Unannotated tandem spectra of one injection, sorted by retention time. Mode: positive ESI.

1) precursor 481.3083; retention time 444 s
83.086/1,87.046/2,89.060/6,95.086/1,133.085/10,175.097/1,177.113/5,221.137/2,239.238/3,283.223/1,283.263/54,284.266/11,285.270/1,478.294/1,478.803/2,479.334/1,481.308/100

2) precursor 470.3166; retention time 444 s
81.071/4,85.102/4,89.061/7,97.103/4,109.100/2,133.088/6,144.075/5,210.116/2,233.189/4,239.237/11,282.854/2,283.263/100,284.266/27,285.269/4,377.210/2,415.349/2,467.278/2,470.319/10

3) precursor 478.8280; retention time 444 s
85.102/7,87.044/4,89.058/12,91.081/3,133.087/5,134.090/3,171.135/3,177.113/7,189.048/2,199.172/4,221.135/4,239.239/6,255.234/7,256.232/2,283.263/100,284.268/16,437.241/2,470.314/3

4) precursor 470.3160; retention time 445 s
81.071/5,89.062/9,97.096/5,134.091/3,137.129/4,144.056/3,145.081/3,167.105/3,239.234/5,240.237/4,283.265/100,284.264/18,322.304/4,329.180/3,333.182/4,397.258/3,408.254/3,470.314/15

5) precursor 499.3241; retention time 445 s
89.061/2,95.084/3,123.061/2,171.137/2,199.171/4,210.117/3,239.235/5,254.146/2,261.263/3,283.263/33,284.268/3,298.172/2,421.248/2,453.316/2,492.837/2,496.311/3,497.356/4,499.325/100

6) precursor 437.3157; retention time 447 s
89.060/36,90.063/7,95.084/6,98.984/14,102.072/5,106.070/5,133.088/14,155.105/5,171.137/5,177.110/14,188.108/5,239.235/5,252.092/5,283.263/100,284.268/16,285.273/6,301.126/5,435.279/12

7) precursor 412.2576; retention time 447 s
89.062/8,99.085/5,133.089/5,161.064/5,174.076/12,175.148/5,177.108/7,189.048/9,191.171/5,233.067/10,233.224/6,241.118/5,251.083/5,283.265/15,346.734/6,368.253/8,410.491/5,412.260/100

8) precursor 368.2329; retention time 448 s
86.099/6,123.116/10,133.085/16,189.042/8,196.088/7,197.158/6,207.051/6,214.069/8,218.100/6,223.060/6,231.056/8,283.262/21,307.077/6,313.283/7,324.162/6,327.281/7,350.240/8,368.235/100

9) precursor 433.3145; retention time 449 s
98.984/32,111.115/7,120.087/11,139.989/9,179.003/7,188.121/8,195.869/9,251.081/9,255.231/100,256.236/28,257.246/9,283.265/18,296.266/7,327.286/9,331.409/11,388.005/10,397.308/7,430.369/9

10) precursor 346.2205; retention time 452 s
143.001/5,152.061/9,161.055/6,196.086/8,205.095/9,210.189/7,233.079/5,251.086/24,273.178/7,277.092/6,280.182/5,283.277/5,346.223/100

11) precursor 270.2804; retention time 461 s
176.896/2,270.279/100

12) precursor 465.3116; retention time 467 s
81.070/6,87.047/16,89.059/7,97.102/8,107.087/6,163.151/6,171.013/9,223.071/11,228.208/10,345.315/7,376.981/8,409.281/7,430.259/8,435.378/6,462.762/10,463.265/8,463.333/6,465.316/100

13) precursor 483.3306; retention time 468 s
481.295/6,481.350/100,483.330/14

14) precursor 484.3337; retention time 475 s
81.027/3,81.075/4,83.086/4,132.061/4,166.091/5,171.140/9,177.109/4,188.105/4,221.135/6,227.200/12,233.178/4,267.269/10,311.295/100,312.300/11,355.310/4,437.237/4,481.362/6,482.353/7

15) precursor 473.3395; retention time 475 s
87.045/4,89.061/30,98.982/6,123.119/4,133.086/24,143.104/8,155.100/5,171.139/20,177.112/19,199.168/16,227.200/17,267.265/4,283.262/9,311.257/7,311.296/100,312.298/30,470.369/6,471.325/12

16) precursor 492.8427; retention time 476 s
80.054/3,85.101/2,89.060/22,97.099/4,99.115/2,133.086/22,134.092/2,155.098/3,177.112/11,199.127/3,227.200/4,265.163/4,267.268/3,297.276/9,298.279/3,311.295/100,312.298/19,313.306/3

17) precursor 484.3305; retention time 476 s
79.055/2,89.060/3,109.097/3,133.088/4,137.133/4,144.072/3,267.269/8,288.750/2,311.294/100,312.297/6,313.298/7,333.187/3,358.976/2,481.337/3,482.372/2

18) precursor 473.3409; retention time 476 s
89.060/27,102.069/4,133.086/29,134.088/5,143.106/5,171.136/6,177.111/10,199.125/5,227.200/8,283.264/5,311.295/100,312.296/28,313.302/4,470.302/8,470.803/7,471.297/6,471.334/5,471.366/4

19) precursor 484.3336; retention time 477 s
85.101/3,89.060/3,109.101/4,133.088/3,137.132/3,144.074/5,166.093/4,188.104/3,210.115/5,221.139/4,267.269/10,268.270/3,311.294/100,312.298/23,313.294/4,457.288/3,464.389/3,481.350/6

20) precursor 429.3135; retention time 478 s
85.102/10,89.061/51,96.089/9,109.104/18,120.087/14,133.086/38,177.112/44,178.110/11,179.011/11,196.085/16,227.201/12,311.225/15,311.258/11,311.295/100,312.295/27,337.195/10,426.779/24,427.365/10

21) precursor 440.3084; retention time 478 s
110.106/11,123.114/18,133.079/17,191.080/16,210.926/12,259.234/13,261.115/12,267.267/23,273.054/15,311.298/100,312.303/31,313.308/15,394.754/13,423.248/13,437.267/15,438.204/15,438.411/24,438.501/11

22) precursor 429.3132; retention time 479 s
85.102/20,89.059/26,95.088/8,111.119/9,133.087/57,171.138/10,177.111/27,193.104/7,227.200/20,249.259/10,267.271/13,311.296/100,312.299/17,371.227/7,426.276/10,426.780/30,427.285/14,427.766/18

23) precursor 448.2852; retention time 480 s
89.061/15,93.063/7,133.088/10,143.105/10,171.133/7,193.067/5,196.125/5,221.135/13,233.070/6,240.113/14,277.097/13,306.150/10,311.291/40,312.298/5,335.049/7,338.215/6,409.171/6,448.286/100

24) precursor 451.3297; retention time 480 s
81.074/5,83.093/5,89.059/23,98.988/5,133.084/15,137.139/6,177.111/29,183.175/7,221.141/5,233.069/5,267.277/7,309.202/5,311.295/100,312.302/29,313.305/8,448.286/14,448.794/42,449.292/12

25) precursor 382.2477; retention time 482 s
152.059/6,157.086/5,162.079/8,175.078/5,181.035/9,181.967/8,196.088/26,233.067/7,234.067/5,240.113/15,251.078/18,277.095/9,303.194/8,311.296/36,322.310/5,325.168/7,360.244/7,382.249/100

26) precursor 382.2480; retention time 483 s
81.075/6,148.058/8,161.063/10,163.034/6,173.145/6,174.072/13,196.083/16,207.054/15,233.046/5,233.073/9,238.142/8,240.113/9,249.120/15,277.091/7,278.101/8,311.296/12,321.120/6,382.250/100

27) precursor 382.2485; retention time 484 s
145.014/8,152.061/8,174.075/11,183.080/4,189.045/12,190.050/4,196.084/11,207.053/7,218.099/3,240.102/4,249.118/7,251.080/14,265.937/3,295.194/4,311.293/10,321.123/9,338.350/7,382.247/100

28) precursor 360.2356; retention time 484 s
140.061/5,145.017/6,161.064/4,174.074/10,175.080/4,183.080/6,189.041/5,197.095/7,205.092/5,207.050/4,208.059/5,227.110/16,233.069/4,251.080/13,311.297/14,312.297/5,321.120/5,360.234/100

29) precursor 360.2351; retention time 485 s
161.068/5,163.029/3,174.074/6,189.039/5,196.080/3,205.092/3,207.052/5,218.098/3,227.105/11,233.068/7,251.084/7,277.099/5,278.095/3,311.297/18,321.124/6,335.318/4,358.364/3,360.234/100

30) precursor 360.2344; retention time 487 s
83.085/5,96.083/4,145.006/4,174.073/11,181.038/6,196.085/7,199.085/4,207.127/4,207.992/8,233.074/7,251.082/7,267.259/4,277.103/8,295.122/4,311.293/7,338.717/4,358.260/4,360.235/100

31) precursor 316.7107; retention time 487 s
139.054/23,143.147/40,145.019/20,161.065/54,183.078/36,195.133/29,233.070/27,251.077/18,277.100/23,311.297/34,316.713/100

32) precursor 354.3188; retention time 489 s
75.026/13,77.006/9,79.022/5,80.023/5,117.074/9,129.072/6,131.093/7,221.146/7,311.295/9,313.291/27,314.303/10,331.300/100,332.306/28,338.345/8,349.317/15,350.311/8,352.756/5,354.320/46

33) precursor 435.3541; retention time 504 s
98.985/100,100.080/6,116.996/16,152.084/5,164.985/9,175.148/4,180.978/4,184.165/4,194.998/4,198.010/11,205.133/5,210.989/4,219.117/5,267.086/4,317.317/5,347.094/5,377.261/5,433.301/7

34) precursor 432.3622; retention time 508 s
98.985/100,116.994/9,123.119/10,152.096/11,165.128/9,181.985/15,182.972/9,191.103/9,192.120/19,195.000/14,196.972/21,214.987/16,233.098/9,249.186/11,396.377/10,418.047/9,430.283/16,430.385/15

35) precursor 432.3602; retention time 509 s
98.985/100,110.104/9,115.076/10,153.067/10,160.959/10,164.978/11,175.080/10,178.998/17,180.025/12,191.107/42,213.002/24,215.132/11,245.141/12,255.227/12,272.067/10,394.372/10,430.368/14,432.363/24

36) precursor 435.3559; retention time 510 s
80.975/4,87.042/4,98.985/100,139.152/3,155.065/3,173.095/4,192.107/4,195.996/3,210.989/3,249.083/3,266.991/3,267.082/4,312.286/3,320.985/3,361.201/4,387.947/3,395.314/3,433.300/14

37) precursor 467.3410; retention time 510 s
82.077/7,95.084/11,98.983/10,175.133/7,189.168/8,208.064/6,229.099/8,264.843/9,284.810/12,301.052/7,316.285/8,329.000/7,432.763/7,464.310/8,464.776/10,465.179/7,465.214/10,467.335/100

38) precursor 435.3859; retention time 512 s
97.104/4,98.984/100,135.010/4,157.114/3,164.984/3,169.034/3,196.995/4,197.014/7,198.019/3,213.012/3,219.081/3,222.063/4,228.998/3,236.119/3,237.046/3,295.213/3,414.757/4,433.307/11

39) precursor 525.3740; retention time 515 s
89.058/13,137.136/8,163.149/10,177.162/6,186.123/7,191.174/6,204.187/7,207.793/8,227.207/8,229.100/6,275.131/5,279.231/5,507.443/6,522.302/6,522.592/22,523.396/5,523.635/5,525.374/100

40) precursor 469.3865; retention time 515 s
120.100/5,121.103/3,135.118/4,139.067/4,192.010/4,210.847/3,212.188/3,213.132/5,288.198/4,294.136/3,311.286/3,347.186/5,371.216/4,421.346/4,450.345/5,466.539/5,467.332/14,469.388/100

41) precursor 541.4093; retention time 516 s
87.045/29,133.083/11,243.147/8,256.263/11,275.290/8,283.161/9,283.263/28,284.266/16,284.805/9,299.105/7,311.301/14,327.148/8,369.071/8,503.354/7,520.608/9,538.570/9,539.392/10,541.413/100

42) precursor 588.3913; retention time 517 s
109.102/6,133.085/6,177.122/11,199.140/7,199.176/6,204.978/6,227.202/100,228.201/7,310.308/8,334.238/6,558.010/8,585.232/6,585.388/14,585.433/17,585.912/15,586.040/6,586.439/22,588.389/58

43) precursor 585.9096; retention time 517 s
87.045/11,89.061/8,95.088/6,117.086/6,183.173/8,188.125/8,200.123/8,227.201/100,228.203/12,233.174/10,286.200/6,301.204/7,331.173/6,347.989/6,582.915/6,583.413/13,584.176/6,585.906/14

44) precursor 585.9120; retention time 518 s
117.089/7,171.132/7,199.133/12,199.167/12,227.200/100,228.206/21,255.224/7,265.171/6,271.225/6,284.193/6,298.738/7,301.195/7,323.210/6,323.394/7,558.018/8,582.915/12,583.422/11,585.917/35

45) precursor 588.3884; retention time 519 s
115.110/10,117.090/15,133.089/8,173.155/8,183.174/9,185.155/7,215.130/8,227.202/67,228.204/18,233.175/8,255.232/9,514.331/6,558.020/11,585.383/13,585.913/19,586.066/6,586.408/12,588.389/100

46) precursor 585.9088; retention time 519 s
86.062/12,98.957/6,117.092/29,121.099/8,171.137/7,175.068/7,175.131/9,199.163/7,227.199/100,228.203/26,233.069/6,245.137/7,261.077/7,345.348/6,512.673/7,558.013/10,583.422/12,585.908/22

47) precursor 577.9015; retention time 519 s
117.055/17,199.167/14,227.164/8,227.200/100,228.206/21,233.169/16,255.230/12,279.181/7,291.214/14,335.241/12,339.328/89,340.329/25,341.343/7,352.244/9,557.448/8,574.879/7,575.377/26,576.396/11

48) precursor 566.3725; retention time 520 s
83.088/5,89.056/4,147.082/4,152.061/5,177.110/5,199.131/6,227.200/51,228.207/9,260.228/5,282.279/17,283.268/5,299.304/5,310.312/17,311.318/7,563.357/14,563.873/12,564.385/7,566.372/100

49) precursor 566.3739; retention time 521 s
87.043/5,98.986/4,107.088/4,117.093/7,158.131/4,161.126/4,227.201/52,233.069/5,282.283/13,283.262/5,299.303/7,310.315/13,311.297/15,443.262/4,563.359/14,563.873/6,564.402/14,566.371/100

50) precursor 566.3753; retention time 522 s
81.073/3,109.104/3,117.092/7,133.085/5,171.139/3,199.156/3,227.200/27,228.204/5,282.283/6,310.311/9,311.322/4,327.334/3,563.326/4,563.366/6,563.860/5,564.396/10,564.875/5,566.372/100

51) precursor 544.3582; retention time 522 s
89.061/8,90.022/8,165.094/13,175.073/6,175.135/6,177.111/7,183.191/8,227.200/100,228.205/8,252.153/6,331.689/7,371.241/9,494.018/6,523.074/10,541.352/22,541.546/13,541.834/18,544.356/91

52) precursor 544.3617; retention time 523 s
87.044/14,89.061/12,99.082/7,133.090/26,160.109/8,183.173/7,186.123/9,199.171/6,227.201/84,228.201/6,277.106/8,458.818/6,528.490/7,541.353/14,541.803/7,541.848/26,542.338/8,544.359/100

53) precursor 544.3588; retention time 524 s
117.084/15,133.082/10,142.171/11,175.130/25,177.117/13,227.199/63,262.921/10,265.155/11,283.265/14,301.181/10,313.180/12,318.187/11,381.276/10,541.203/14,541.357/22,542.346/20,542.403/22,544.358/100

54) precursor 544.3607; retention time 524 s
89.061/6,117.090/9,171.138/12,175.135/13,227.180/8,227.204/18,233.180/11,283.263/10,387.775/8,447.296/6,500.842/6,506.361/8,508.311/8,525.400/7,541.347/18,541.426/6,542.390/18,544.359/100

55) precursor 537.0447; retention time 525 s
87.044/18,88.046/10,101.094/10,117.092/50,157.102/10,175.134/38,204.154/9,227.200/15,233.179/16,246.079/10,265.029/10,281.299/18,282.280/100,299.063/11,299.309/11,311.297/11,340.325/12,498.210/10

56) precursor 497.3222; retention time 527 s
87.043/12,89.058/13,98.983/30,174.073/13,207.049/20,227.204/28,228.200/12,231.204/11,233.068/15,236.178/12,251.073/13,255.225/11,265.155/11,301.680/13,379.367/16,387.263/22,475.334/18,497.324/100

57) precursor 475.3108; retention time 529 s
98.984/44,116.993/11,174.075/7,209.092/7,227.199/28,233.067/9,265.164/7,287.170/11,303.114/7,310.189/6,323.243/7,337.027/7,431.787/7,472.290/9,472.323/9,473.299/10,473.342/17,475.314/100

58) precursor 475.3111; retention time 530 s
89.060/10,98.985/100,116.996/19,174.072/20,189.053/8,227.200/9,228.203/12,233.066/12,251.044/9,265.155/7,267.166/7,365.149/8,387.266/12,435.362/7,473.247/7,473.278/8,473.312/12,475.309/71

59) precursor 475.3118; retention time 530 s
89.058/5,98.984/70,116.995/4,162.074/5,227.200/21,267.172/30,277.099/5,287.154/7,309.184/13,331.204/4,332.200/6,429.279/5,435.363/22,447.401/4,472.329/13,473.303/22,473.344/25,475.307/100

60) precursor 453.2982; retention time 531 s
98.984/22,116.107/7,147.121/10,152.078/9,174.076/9,175.146/7,215.168/8,227.203/35,228.206/11,287.170/13,309.684/10,331.197/9,367.770/15,399.226/8,436.374/12,443.043/9,451.218/13,453.298/100

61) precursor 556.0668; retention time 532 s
89.061/6,117.090/32,125.090/6,175.132/31,177.108/6,187.110/7,215.145/6,233.176/15,236.149/7,244.163/8,291.214/6,327.098/7,363.331/6,367.281/7,553.406/100,553.832/9,554.312/8,554.411/66

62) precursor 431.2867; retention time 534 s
83.090/5,85.103/6,98.984/100,116.994/10,139.053/4,140.007/5,161.067/5,175.065/4,189.069/4,249.232/3,267.173/8,291.243/4,333.153/4,340.206/4,343.727/4,429.306/7,429.320/8,431.280/26

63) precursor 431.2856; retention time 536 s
89.062/6,98.985/100,116.996/5,119.083/3,165.090/4,167.057/3,179.073/4,209.086/4,227.199/6,228.205/6,265.165/4,267.167/7,277.121/6,294.193/4,321.118/5,429.316/4,429.362/8,431.286/39

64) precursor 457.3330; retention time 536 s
85.099/63,98.984/83,130.926/66,171.012/68,240.982/61,259.175/46,311.286/78,413.730/100,415.820/54,434.213/76,448.313/68,454.440/54,455.358/73,455.798/73

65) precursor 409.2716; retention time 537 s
121.101/6,189.043/11,225.060/6,233.067/7,235.087/6,251.311/6,255.230/7,265.167/15,287.163/7,309.197/8,318.191/10,321.232/6,391.120/5,391.351/7,393.247/5,407.192/17,407.332/11,409.273/100

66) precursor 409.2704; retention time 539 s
98.985/12,139.050/8,149.009/8,152.060/27,227.198/8,240.140/13,243.142/11,251.080/23,265.163/11,301.688/9,318.686/11,337.064/7,363.908/9,388.137/9,399.981/9,407.190/12,407.337/11,409.273/100

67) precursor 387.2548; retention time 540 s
95.085/8,139.984/12,141.131/10,174.069/9,181.052/10,205.199/9,223.068/10,227.204/18,243.144/9,277.106/17,283.161/16,339.345/20,359.226/8,365.148/25,385.133/11,385.262/12,385.295/21,387.259/100

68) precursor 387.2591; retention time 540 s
109.100/11,143.089/8,189.118/8,205.091/12,227.199/19,228.203/7,233.071/7,252.147/10,259.086/11,266.161/11,277.265/8,283.151/9,339.228/7,339.342/15,341.193/19,385.249/7,385.291/11,387.255/100

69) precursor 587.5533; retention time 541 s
101.079/61,133.084/53,175.128/53,191.101/61,199.129/47,247.158/64,307.955/51,310.935/51,387.395/56,424.413/66,475.180/56,496.024/61,554.338/59,566.578/68,585.395/78,585.447/97,585.551/53,586.019/100

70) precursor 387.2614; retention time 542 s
112.117/25,147.111/14,155.046/20,158.149/21,169.102/20,174.983/24,252.153/21,271.060/16,278.101/22,283.148/20,287.163/27,296.193/36,305.144/23,310.320/17,338.347/19,385.262/45,385.343/24,387.263/100

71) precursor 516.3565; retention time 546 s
135.114/22,169.051/15,184.073/16,188.907/16,205.184/14,222.220/14,250.174/18,256.262/14,274.217/15,285.190/15,301.232/19,379.750/16,379.959/15,443.453/22,500.901/15,513.348/19,513.521/17,516.357/100

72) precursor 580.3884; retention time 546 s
81.029/8,117.092/22,175.139/12,177.121/12,186.124/19,199.171/10,227.200/22,255.234/25,256.241/8,296.259/7,302.200/7,311.304/7,516.084/7,577.287/7,577.389/15,577.926/8,578.399/16,580.391/100

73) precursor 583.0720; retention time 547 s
81.030/7,101.059/7,117.091/10,175.135/15,190.115/7,227.202/7,233.178/9,244.161/6,283.260/6,291.216/8,324.290/7,333.282/7,535.516/7,580.255/6,580.385/58,580.819/8,580.889/100,581.393/23

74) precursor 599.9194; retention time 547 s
87.046/93,98.985/38,101.063/31,115.074/37,129.104/36,133.084/29,190.910/45,227.195/100,255.232/64,311.292/33,375.055/39,540.352/29,541.848/33,545.355/31,558.011/39,559.039/35,597.354/46,597.412/55

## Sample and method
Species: Homo sapiens
Mass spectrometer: maXis
Study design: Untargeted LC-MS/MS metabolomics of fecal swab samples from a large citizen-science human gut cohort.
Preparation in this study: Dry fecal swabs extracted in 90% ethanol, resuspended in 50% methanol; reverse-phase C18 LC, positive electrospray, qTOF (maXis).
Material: feces
Clinical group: healthy
Extract: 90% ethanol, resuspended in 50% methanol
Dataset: AmericanGut3K dataset
Repository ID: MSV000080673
